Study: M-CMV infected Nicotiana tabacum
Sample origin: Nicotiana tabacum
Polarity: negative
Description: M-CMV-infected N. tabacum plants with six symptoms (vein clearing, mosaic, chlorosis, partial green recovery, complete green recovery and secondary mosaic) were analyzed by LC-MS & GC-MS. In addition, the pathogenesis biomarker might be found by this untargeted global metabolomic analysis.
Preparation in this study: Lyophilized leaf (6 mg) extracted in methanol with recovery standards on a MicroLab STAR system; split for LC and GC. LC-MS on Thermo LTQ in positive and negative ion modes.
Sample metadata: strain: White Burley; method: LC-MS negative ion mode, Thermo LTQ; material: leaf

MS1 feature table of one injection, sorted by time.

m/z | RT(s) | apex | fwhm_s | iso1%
370.8 | 356 | 2.5e3 | 10 | -
806.9 | 356 | 2.4e3 | 3 | -
371.7 | 356 | 2.3e3 | 4 | -
970.6 | 356 | 2.0e3 | 2 | -
809.7 | 356 | 1.9e3 | 7 | -
413.4 | 356 | 1.5e3 | 5 | -
754.7 | 356 | 1.4e3 | 12 | -
890.4 | 357 | 2.5e3 | 7 | -
944.7 | 357 | 2.5e3 | 8 | -
528.6 | 357 | 1.8e3 | 3 | -
895.1 | 357 | 1.7e3 | 12 | -
489.2 | 357 | 1.6e3 | 3 | -
817.6 | 357 | 1.2e3 | 5 | -
303.4 | 357 | 8.7e2 | 4 | -
286.5 | 357 | 2.7e3 | 4 | -
494.6 | 357 | 2.5e3 | 5 | -
493.6 | 357 | 1.7e3 | 9 | -
860.1 | 357 | 2.8e3 | 3 | -
693.4 | 357 | 2.4e3 | 5 | -
221.2 | 357 | 1.6e3 | 15 | -
735.6 | 357 | 1.1e3 | 3 | -
914.1 | 357 | 9.0e2 | 4 | -
491.3 | 358 | 3.1e3 | 3 | -
372.5 | 358 | 2.7e3 | 3 | -
120.1 | 358 | 1.9e3 | 11 | -
580.8 | 358 | 1.8e3 | 4 | -
753.7 | 358 | 1.8e3 | 5 | -
230.2 | 358 | 1.0e3 | 5 | -
233.3 | 358 | 9.8e2 | 6 | -
541.5 | 358 | 6.5e3 | 2 | 46
334.5 | 358 | 6.0e3 | 9 | 27
613.4 | 358 | 6.0e3 | 2 | -
643.1 | 358 | 5.2e3 | 2 | -
631.2 | 358 | 4.3e3 | 3 | -
726.7 | 358 | 1.7e3 | 7 | -
197.2 | 358 | 1.3e3 | 16 | -
672.7 | 359 | 5.4e3 | 3 | -
327.3 | 359 | 3.6e3 | 2 | -
597.5 | 359 | 2.9e3 | 5 | -
631.5 | 359 | 2.6e3 | 4 | -
